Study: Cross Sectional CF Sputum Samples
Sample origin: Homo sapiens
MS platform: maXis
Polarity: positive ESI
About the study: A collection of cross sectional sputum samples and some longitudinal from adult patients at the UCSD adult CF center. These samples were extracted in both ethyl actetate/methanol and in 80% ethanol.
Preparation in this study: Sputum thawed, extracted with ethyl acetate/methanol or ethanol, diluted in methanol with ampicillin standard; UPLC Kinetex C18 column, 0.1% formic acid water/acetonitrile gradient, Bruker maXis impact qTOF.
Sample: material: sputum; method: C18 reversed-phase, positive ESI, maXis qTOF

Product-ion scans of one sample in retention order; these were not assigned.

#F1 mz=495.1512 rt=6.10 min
Product m/z = 51.0485; 121.0982; 137.0770; 178.9852; 184.0741; 185.0030; 244.9361; 287.2398; 303.1131; 306.9143; 327.1228; 332.2229; 351.0709; 433.2257; 435.6825; 437.1912; 437.2449; 438.1952; 438.2321; 439.2089; 456.2221; 492.2642
Height = 1659; 1370; 1466; 1490; 1587; 1226; 1610; 1346; 1058; 1370; 1466; 1875; 1106; 1130; 1058; 10000; 1538; 2356; 1995; 2573; 1202; 1058

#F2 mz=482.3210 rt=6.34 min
Product m/z = 103.0721; 104.1039; 125.0023; 142.9407; 155.0812; 175.0340; 184.0727; 185.0757; 208.9355; 212.8994; 236.8710; 245.1197; 252.8802; 281.1040; 299.2527; 311.1248; 315.3477; 316.9666; 337.1088; 338.3103; 363.9213; 423.1720
Height = 952; 1263; 1263; 1449; 1180; 911; 10000; 1263; 1056; 1056; 1118; 1118; 1097; 1284; 973; 2216; 1407; 1324; 931; 1077; 1118; 952

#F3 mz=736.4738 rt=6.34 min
Product m/z = 108.9501; 119.0831; 135.0065; 151.9924; 155.0762; 158.9847; 184.0713; 200.1761; 230.1134; 303.1132; 323.1512; 323.2614; 352.0102; 352.0661; 389.7851; 398.8683; 437.1924; 438.1943; 440.9432; 486.2052; 614.7718; 725.4243
Height = 417; 584; 459; 475; 551; 450; 1743; 417; 609; 475; 450; 484; 450; 442; 500; 484; 10000; 2644; 417; 442; 475; 467

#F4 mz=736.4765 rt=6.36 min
Product m/z = 104.1040; 140.0724; 163.9560; 175.0446; 184.0727; 185.0735; 229.7931; 245.1044; 274.7941; 274.9952; 311.1287; 317.3669; 322.2653; 365.0337; 423.1806; 437.1074; 437.1919; 437.2375; 438.1944; 439.1863; 457.0169; 516.2211
Height = 544; 652; 571; 480; 1395; 625; 516; 516; 489; 598; 1005; 616; 562; 489; 661; 571; 10000; 1151; 2355; 743; 498; 489

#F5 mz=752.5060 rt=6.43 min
Product m/z = 135.0043; 260.2099; 283.0374; 313.3390; 335.2193; 337.0996; 338.3042; 347.7900; 382.2708; 410.2117; 436.8830; 437.1902; 438.1985; 439.1934; 441.2067; 443.7533; 477.1918; 502.8448; 510.3572; 573.5518; 612.2464; 673.3657
Height = 577; 718; 678; 749; 688; 2399; 2815; 577; 668; 648; 557; 10000; 5464; 1093; 607; 577; 597; 617; 557; 567; 627; 597

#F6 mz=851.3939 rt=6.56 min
Product m/z = 104.1059; 107.9624; 120.0722; 126.0525; 129.1016; 184.0733; 211.0326; 227.0648; 251.1256; 437.1913; 437.2867; 438.1963; 440.2098; 459.1652; 461.7673; 486.8805; 507.3344; 577.3471; 730.9711; 807.9951; 808.1470; 808.9949
Height = 698; 724; 763; 987; 829; 1316; 789; 750; 737; 10000; 698; 1960; 961; 776; 724; 737; 671; 671; 737; 737; 737; 698

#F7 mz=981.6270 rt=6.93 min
Product m/z = 104.1089; 155.0787; 161.0896; 184.0650; 226.9450; 468.2875; 482.2768; 483.0586; 485.2615; 496.3348; 502.3264; 507.2715; 518.3381; 522.3682; 544.3359; 545.3380; 663.1540; 673.1019; 729.8588; 736.3447; 843.5933; 879.4788
Height = 1536; 1111; 1192; 1555; 1273; 1071; 1333; 1132; 2910; 1172; 1718; 1273; 1132; 1758; 10000; 2808; 1010; 1394; 1394; 1050; 1172; 1536

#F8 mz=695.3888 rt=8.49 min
Product m/z = 107.0472; 184.0723; 185.0776; 186.0769; 222.0988; 241.2510; 286.8627; 305.9371; 336.2244; 337.2312; 338.1189; 344.1919; 349.2111; 356.1100; 471.0967; 506.4259; 554.2493; 568.1842; 631.3101; 693.3765; 693.5239; 695.3903
Height = 942; 10000; 2013; 1392; 1392; 1434; 942; 1113; 1178; 1092; 921; 1285; 921; 1392; 1049; 921; 921; 1520; 1392; 878; 921; 4883

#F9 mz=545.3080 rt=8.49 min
Product m/z = 75.0974; 88.9405; 91.0527; 119.0845; 120.0875; 134.0634; 135.0435; 163.1145; 165.8194; 176.9962; 215.0979; 218.1290; 231.0785; 233.1471; 245.0607; 263.1266; 265.0874; 279.1179; 279.1776; 343.2249; 365.1284; 397.1907
Height = 1348; 1395; 3003; 10000; 1300; 1395; 1442; 1442; 1466; 1442; 1300; 1371; 1300; 1300; 1442; 4160; 1324; 2034; 1418; 1348; 1537; 1512

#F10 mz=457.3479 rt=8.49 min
Product m/z = 98.9921; 109.1035; 124.9968; 151.1606; 155.0095; 157.0606; 195.0039; 202.0481; 247.2158; 260.2451; 303.2829; 311.2942; 313.1700; 325.2094; 325.3635; 339.2786; 341.3006; 433.1305; 448.0305; 455.2080; 455.4838; 457.3496
Height = 1202; 980; 1225; 1158; 1113; 1113; 1292; 980; 936; 1426; 1359; 1426; 869; 824; 1515; 891; 2339; 1069; 1113; 1448; 980; 10000

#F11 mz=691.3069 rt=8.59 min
Product m/z = 98.9842; 120.0048; 170.1091; 173.1300; 184.0717; 184.1094; 185.0771; 196.9968; 264.2661; 299.2530; 337.1021; 379.2684; 380.2795; 421.2084; 449.7999; 467.3206; 497.9089; 535.3747; 608.4354; 629.4263; 689.4679; 691.3113
Height = 819; 580; 853; 660; 10000; 717; 626; 694; 831; 626; 773; 569; 569; 580; 728; 603; 569; 728; 580; 603; 1331; 3994

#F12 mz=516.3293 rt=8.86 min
Product m/z = 149.0592; 154.9701; 163.1081; 164.1115; 174.1334; 175.0737; 193.1323; 202.1215; 219.1712; 220.1316; 230.0405; 244.9148; 266.1407; 266.1765; 267.1424; 285.9279; 344.1750; 345.2074; 404.2053; 416.2413; 456.3061; 516.3237
Height = 3389; 1479; 1504; 1409; 1694; 1647; 1409; 4583; 1479; 1456; 1909; 1504; 2673; 1504; 2219; 1384; 3962; 1719; 2172; 1479; 2219; 10000
